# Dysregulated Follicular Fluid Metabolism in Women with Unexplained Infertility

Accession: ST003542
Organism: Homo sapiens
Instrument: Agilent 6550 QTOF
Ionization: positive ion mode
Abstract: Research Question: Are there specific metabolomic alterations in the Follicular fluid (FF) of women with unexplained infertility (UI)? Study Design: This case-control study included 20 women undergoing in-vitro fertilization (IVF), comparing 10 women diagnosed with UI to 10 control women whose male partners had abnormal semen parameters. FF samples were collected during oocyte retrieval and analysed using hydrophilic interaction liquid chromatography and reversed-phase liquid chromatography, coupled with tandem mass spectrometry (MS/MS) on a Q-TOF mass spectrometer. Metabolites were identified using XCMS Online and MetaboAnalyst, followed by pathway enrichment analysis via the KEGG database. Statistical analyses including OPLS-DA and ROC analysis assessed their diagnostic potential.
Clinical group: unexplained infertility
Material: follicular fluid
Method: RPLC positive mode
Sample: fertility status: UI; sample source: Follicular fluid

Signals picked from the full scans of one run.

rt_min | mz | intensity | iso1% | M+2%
20.87 | 255.106 | 3.9e2 | - | -
20.87 | 125.040 | 3.6e2 | - | -
20.89 | 159.064 | 5.8e2 | - | -
20.89 | 255.227 | 3.9e2 | - | -
20.89 | 131.052 | 3.5e2 | - | -
20.91 | 238.100 | 5.6e2 | - | -
20.91 | 157.970 | 5.2e2 | - | -
20.91 | 175.111 | 4.5e2 | - | -
20.96 | 265.058 | 7.9e2 | - | -
20.96 | 164.046 | 5.6e2 | - | -
20.96 | 225.145 | 4.9e2 | - | -
20.96 | 138.961 | 4.3e2 | - | -
20.96 | 208.980 | 4.3e2 | - | -
20.96 | 422.673 | 3.8e2 | - | -
20.96 | 284.928 | 3.4e2 | - | -
20.96 | 277.211 | 3.2e2 | - | -
21.01 | 157.050 | 8.3e2 | - | -
21.01 | 163.109 | 4.7e2 | - | -
21.01 | 178.991 | 4.4e2 | - | -
21.01 | 201.101 | 4.0e2 | - | -
21.01 | 225.108 | 3.4e2 | - | -
21.01 | 293.206 | 3.3e2 | - | -
21.01 | 429.366 | 2.8e2 | - | -
21.06 | 136.038 | 7.7e2 | - | -
21.06 | 146.078 | 6.2e2 | - | -
21.06 | 122.023 | 5.5e2 | - | -
21.06 | 198.043 | 4.0e2 | - | -
21.06 | 332.226 | 3.9e2 | - | -
21.06 | 313.211 | 3.8e2 | - | -
21.06 | 149.997 | 3.6e2 | - | -
21.06 | 286.930 | 3.4e2 | - | -
21.06 | 223.165 | 3.2e2 | - | -
21.07 | 173.008 | 7.7e2 | - | -
21.07 | 129.070 | 6.3e2 | - | -
21.07 | 128.555 | 6.1e2 | - | -
21.07 | 476.614 | 3.7e2 | - | -
21.07 | 236.071 | 3.6e2 | - | -
21.07 | 131.979 | 3.3e2 | - | -
21.09 | 211.057 | 6.3e2 | - | -
21.09 | 188.064 | 5.8e2 | - | -
21.09 | 134.069 | 4.5e2 | - | -
21.09 | 238.095 | 4.1e2 | - | -
21.09 | 249.977 | 3.9e2 | - | -
21.09 | 196.861 | 3.8e2 | - | -
21.09 | 300.827 | 3.7e2 | - | -
21.11 | 215.087 | 1.0e3 | - | -
21.11 | 172.166 | 5.4e2 | - | -
21.11 | 275.006 | 5.1e2 | - | -
21.11 | 203.042 | 4.5e2 | - | -
21.11 | 420.653 | 4.0e2 | - | -
21.11 | 135.968 | 3.9e2 | - | -
21.11 | 314.771 | 3.4e2 | - | -
21.12 | 141.037 | 7.6e2 | - | -
21.12 | 208.953 | 5.7e2 | - | -
21.12 | 150.088 | 5.0e2 | - | -
21.12 | 128.960 | 4.0e2 | - | -
21.12 | 213.069 | 3.9e2 | - | -
21.12 | 110.007 | 3.5e2 | - | -
21.12 | 103.036 | 3.2e2 | - | -
21.19 | 175.114 | 5.0e2 | - | -
21.19 | 205.040 | 4.6e2 | - | -
21.19 | 215.014 | 3.7e2 | - | -
21.19 | 358.871 | 3.6e2 | - | -
21.19 | 214.013 | 3.3e2 | - | -
21.23 | 131.160 | 6.2e2 | - | -
21.23 | 164.045 | 6.0e2 | - | -
21.23 | 156.575 | 5.1e2 | - | -
21.23 | 297.237 | 4.2e2 | - | -
21.23 | 186.018 | 3.8e2 | - | -
21.23 | 622.022 | 3.5e2 | - | -
21.23 | 205.118 | 3.3e2 | - | -
21.24 | 231.049 | 6.3e2 | - | -
21.24 | 244.866 | 3.8e2 | - | -
21.24 | 300.961 | 3.5e2 | - | -
21.24 | 286.931 | 3.5e2 | - | -
21.24 | 227.196 | 3.2e2 | - | -
21.26 | 199.090 | 7.4e2 | - | -
21.26 | 227.075 | 5.9e2 | - | -
21.26 | 169.119 | 4.0e2 | - | -
21.26 | 161.012 | 3.7e2 | - | -
21.28 | 129.551 | 6.5e2 | - | -
21.28 | 178.104 | 5.3e2 | - | -
21.28 | 195.097 | 5.3e2 | - | -
21.28 | 207.098 | 5.1e2 | - | -
21.28 | 143.956 | 4.6e2 | - | -
21.28 | 214.072 | 4.3e2 | - | -
21.28 | 518.486 | 3.9e2 | - | -
21.29 | 189.017 | 9.1e2 | - | -
21.29 | 153.063 | 8.3e2 | - | -
21.29 | 256.044 | 4.4e2 | - | -
21.29 | 207.059 | 4.1e2 | - | -
21.29 | 219.133 | 3.8e2 | - | -
21.29 | 187.105 | 3.0e2 | - | -
21.29 | 197.151 | 2.7e2 | - | -
21.33 | 241.044 | 7.0e2 | - | -
21.33 | 293.206 | 4.8e2 | - | -
21.33 | 219.113 | 4.0e2 | - | -
21.40 | 171.056 | 7.1e2 | - | -
21.40 | 186.996 | 6.9e2 | - | -
21.40 | 190.066 | 5.8e2 | - | -
21.40 | 227.012 | 5.4e2 | - | -
21.40 | 140.986 | 5.2e2 | - | -
21.40 | 161.093 | 4.7e2 | - | -
21.40 | 120.030 | 4.2e2 | - | -
21.40 | 120.564 | 3.5e2 | - | -
21.41 | 181.080 | 8.7e2 | - | -
21.41 | 156.009 | 6.1e2 | - | -
21.41 | 211.129 | 5.3e2 | - | -
21.41 | 213.012 | 5.2e2 | - | -
21.41 | 259.082 | 4.8e2 | - | -
21.41 | 482.630 | 4.2e2 | - | -
21.41 | 663.446 | 2.9e2 | - | -
21.41 | 117.954 | 2.8e2 | - | -
21.43 | 167.010 | 6.0e2 | - | -
21.43 | 211.086 | 5.5e2 | - | -
21.43 | 241.953 | 4.2e2 | - | -
21.43 | 521.506 | 4.2e2 | - | -
21.43 | 170.991 | 4.0e2 | - | -
21.43 | 181.984 | 3.7e2 | - | -
21.47 | 236.068 | 6.0e2 | - | -
21.47 | 165.016 | 6.0e2 | - | -
21.47 | 126.056 | 6.0e2 | - | -
21.47 | 166.083 | 5.8e2 | - | -
21.47 | 157.971 | 5.1e2 | - | -
21.47 | 235.128 | 4.6e2 | - | -
21.47 | 146.089 | 4.5e2 | - | -
21.47 | 105.041 | 3.4e2 | - | -
21.47 | 236.145 | 2.9e2 | - | -
21.49 | 134.058 | 7.4e2 | - | -
21.49 | 201.100 | 5.6e2 | - | -
21.49 | 281.090 | 5.3e2 | - | -
21.49 | 160.016 | 4.0e2 | - | -
21.49 | 293.239 | 3.9e2 | - | -
21.53 | 146.060 | 1.0e3 | - | -
21.53 | 259.052 | 7.6e2 | - | -
21.53 | 144.979 | 7.4e2 | - | -
21.53 | 174.109 | 6.2e2 | - | -
21.53 | 255.101 | 4.4e2 | - | -
21.53 | 237.182 | 3.5e2 | - | -
21.53 | 352.954 | 3.0e2 | - | -
21.59 | 175.110 | 5.2e2 | - | -
21.59 | 102.011 | 4.4e2 | - | -
21.59 | 249.978 | 3.6e2 | - | -
21.59 | 255.105 | 3.2e2 | - | -
21.63 | 114.965 | 5.7e2 | - | -
21.63 | 108.541 | 4.1e2 | - | -
21.63 | 138.961 | 3.8e2 | - | -
21.63 | 234.035 | 3.8e2 | - | -
21.63 | 150.089 | 3.5e2 | - | -
21.64 | 118.992 | 7.7e2 | - | -
21.64 | 165.061 | 7.2e2 | - | -
21.64 | 208.952 | 5.7e2 | - | -
21.64 | 170.021 | 5.1e2 | - | -
21.64 | 214.073 | 4.5e2 | - | -
21.64 | 208.980 | 4.3e2 | - | -
21.64 | 190.122 | 3.9e2 | - | -
21.64 | 167.140 | 3.9e2 | - | -
21.64 | 169.119 | 3.2e2 | - | -
21.66 | 211.057 | 5.8e2 | - | -
21.66 | 189.064 | 5.7e2 | - | -
21.66 | 140.989 | 4.9e2 | - | -
21.66 | 258.925 | 4.4e2 | - | -
21.66 | 334.945 | 4.2e2 | - | -
21.66 | 304.905 | 4.2e2 | - | -
21.66 | 320.895 | 2.9e2 | - | -
21.66 | 250.054 | 2.8e2 | - | -
21.70 | 114.062 | 9.3e2 | - | -
21.70 | 426.671 | 6.0e2 | - | -
21.70 | 160.001 | 5.0e2 | - | -
21.70 | 242.869 | 4.3e2 | - | -
21.70 | 135.965 | 3.7e2 | - | -
21.70 | 103.052 | 3.6e2 | - | -
21.70 | 312.772 | 3.5e2 | - | -
21.70 | 244.866 | 3.2e2 | - | -
21.76 | 223.090 | 5.5e2 | - | -
21.76 | 101.031 | 5.4e2 | - | -
21.76 | 259.111 | 4.3e2 | - | -
21.76 | 148.094 | 4.3e2 | - | -
21.76 | 205.042 | 4.2e2 | - | -
21.76 | 140.960 | 4.1e2 | - | -
21.76 | 418.656 | 4.1e2 | - | -
21.76 | 154.082 | 3.2e2 | - | -
21.76 | 227.196 | 3.1e2 | - | -
21.81 | 146.071 | 1.0e3 | - | -
21.81 | 141.037 | 8.9e2 | - | -
21.81 | 122.095 | 5.1e2 | - | -
21.81 | 143.957 | 4.8e2 | - | -
21.81 | 542.586 | 3.6e2 | - | -
21.83 | 157.050 | 8.0e2 | - | -
21.83 | 198.042 | 6.0e2 | - | -
21.83 | 215.016 | 5.2e2 | - | -
21.83 | 101.020 | 5.1e2 | - | -
21.83 | 476.614 | 4.1e2 | - | -
21.83 | 312.321 | 3.0e2 | - | -
21.84 | 153.066 | 9.1e2 | - | -
21.84 | 164.048 | 5.2e2 | - | -
21.84 | 149.996 | 4.2e2 | - | -
21.84 | 198.120 | 3.7e2 | - | -
21.84 | 314.774 | 2.7e2 | - | -
21.86 | 129.071 | 5.4e2 | - | -
21.86 | 144.058 | 5.1e2 | - | -
21.86 | 231.082 | 4.9e2 | - | -
21.86 | 181.985 | 4.3e2 | - | -
21.88 | 234.075 | 4.0e2 | - | -
21.88 | 313.269 | 2.3e2 | - | -
21.95 | 238.097 | 5.9e2 | - | -
21.95 | 255.104 | 4.7e2 | - | -
21.95 | 196.859 | 4.3e2 | - | -
21.95 | 663.445 | 3.1e2 | - | -
22.00 | 159.066 | 6.2e2 | - | -
22.00 | 117.069 | 5.6e2 | - | -
22.00 | 112.005 | 5.5e2 | - | -
22.00 | 157.096 | 4.5e2 | - | -
22.00 | 286.929 | 4.5e2 | - | -
22.00 | 312.764 | 3.3e2 | - | -
22.00 | 110.007 | 3.2e2 | - | -
22.04 | 172.014 | 1.6e3 | - | -
22.04 | 300.960 | 5.0e2 | - | -
22.04 | 241.952 | 3.9e2 | - | -
22.04 | 194.838 | 3.7e2 | - | -
22.04 | 273.091 | 3.2e2 | - | -
22.04 | 332.225 | 2.6e2 | - | -
22.05 | 181.014 | 6.8e2 | - | -
22.05 | 239.012 | 6.7e2 | - | -
22.05 | 120.100 | 5.7e2 | - | -
22.05 | 275.976 | 5.1e2 | - | -
22.05 | 171.979 | 4.4e2 | - | -
22.05 | 197.065 | 4.2e2 | - | -
22.05 | 280.259 | 3.9e2 | - | -
22.05 | 422.676 | 3.0e2 | - | -
22.07 | 144.993 | 1.1e3 | - | -
22.07 | 183.911 | 4.5e2 | - | -
22.07 | 259.111 | 4.2e2 | - | -
22.07 | 111.008 | 3.5e2 | - | -
22.13 | 229.064 | 6.0e2 | - | -
22.13 | 252.797 | 5.4e2 | - | -
22.13 | 214.048 | 3.5e2 | - | -
22.13 | 258.966 | 3.4e2 | - | -
22.13 | 235.129 | 3.4e2 | - | -
22.17 | 201.098 | 6.5e2 | - | -
22.17 | 219.095 | 5.1e2 | - | -
22.17 | 178.992 | 5.0e2 | - | -
22.17 | 156.099 | 5.0e2 | - | -
22.17 | 312.321 | 4.5e2 | - | -
22.17 | 234.035 | 3.7e2 | - | -
22.17 | 296.255 | 3.0e2 | - | -
22.17 | 167.139 | 2.9e2 | - | -
22.20 | 134.068 | 6.0e2 | - | -
22.20 | 133.061 | 5.4e2 | - | -
22.20 | 211.088 | 5.4e2 | - | -
22.20 | 182.078 | 4.9e2 | - | -
22.20 | 102.011 | 4.0e2 | - | -
22.20 | 258.926 | 3.3e2 | - | -
22.22 | 159.067 | 7.8e2 | - | -
22.22 | 128.556 | 7.3e2 | - | -
22.22 | 215.083 | 7.0e2 | - | -
22.22 | 132.899 | 5.4e2 | - | -
22.22 | 120.029 | 4.6e2 | - | -
22.22 | 360.865 | 4.5e2 | - | -
22.22 | 237.065 | 4.3e2 | - | -
22.22 | 429.366 | 3.2e2 | - | -
22.24 | 171.055 | 5.5e2 | - | -
22.24 | 211.128 | 4.4e2 | - | -
22.24 | 328.954 | 4.3e2 | - | -
22.24 | 213.011 | 4.3e2 | - | -
22.25 | 284.931 | 4.6e2 | - | -
22.25 | 161.093 | 4.3e2 | - | -
22.25 | 136.992 | 4.1e2 | - | -
22.25 | 219.018 | 3.5e2 | - | -
22.27 | 334.906 | 3.7e2 | - | -
22.33 | 142.083 | 4.6e2 | - | -
22.33 | 297.996 | 4.2e2 | - | -
22.33 | 225.064 | 4.0e2 | - | -
22.33 | 208.981 | 3.4e2 | - | -
22.33 | 103.036 | 3.0e2 | - | -
22.37 | 163.071 | 7.0e2 | - | -
22.37 | 178.105 | 5.5e2 | - | -
22.37 | 174.071 | 5.4e2 | - | -
22.37 | 191.102 | 5.1e2 | - | -
22.37 | 229.008 | 4.0e2 | - | -
22.37 | 280.259 | 3.2e2 | - | -
22.37 | 482.630 | 2.7e2 | - | -
22.41 | 127.071 | 1.0e3 | - | -
22.41 | 215.089 | 7.4e2 | - | -
22.41 | 134.059 | 6.3e2 | - | -
22.41 | 189.065 | 5.1e2 | - | -
22.41 | 167.011 | 4.4e2 | - | -
22.41 | 250.054 | 3.7e2 | - | -
22.41 | 542.585 | 3.5e2 | - | -
22.41 | 107.024 | 3.5e2 | - | -
22.41 | 434.854 | 3.2e2 | - | -
22.45 | 150.088 | 6.3e2 | - | -
22.45 | 147.980 | 5.2e2 | - | -
22.45 | 106.084 | 4.5e2 | - | -
22.45 | 334.016 | 4.0e2 | - | -
22.45 | 196.067 | 3.4e2 | - | -
22.45 | 352.954 | 3.1e2 | - | -
22.45 | 304.905 | 2.8e2 | - | -
22.46 | 114.062 | 8.6e2 | - | -
22.46 | 521.504 | 4.7e2 | - | -
22.46 | 230.097 | 4.3e2 | - | -
22.52 | 293.206 | 3.6e2 | - | -
22.56 | 120.051 | 1.1e3 | - | -
22.56 | 173.012 | 8.5e2 | - | -
22.56 | 181.984 | 3.8e2 | - | -
22.56 | 221.022 | 3.5e2 | - | -
22.60 | 253.104 | 5.2e2 | - | -
22.60 | 161.016 | 4.2e2 | - | -
22.60 | 214.048 | 3.9e2 | - | -
22.64 | 219.096 | 5.6e2 | - | -
22.64 | 250.980 | 5.3e2 | - | -
22.64 | 188.087 | 3.6e2 | - | -
22.64 | 225.181 | 3.2e2 | - | -
22.66 | 215.086 | 6.4e2 | - | -
22.66 | 166.083 | 5.6e2 | - | -
22.66 | 194.856 | 5.5e2 | - | -
22.66 | 258.925 | 4.5e2 | - | -
22.66 | 182.074 | 4.1e2 | - | -
22.66 | 285.054 | 3.7e2 | - | -
22.72 | 126.053 | 7.6e2 | - | -
22.72 | 166.048 | 4.3e2 | - | -
22.72 | 284.933 | 3.7e2 | - | -
22.76 | 117.990 | 4.7e2 | - | -
22.76 | 320.967 | 3.6e2 | - | -
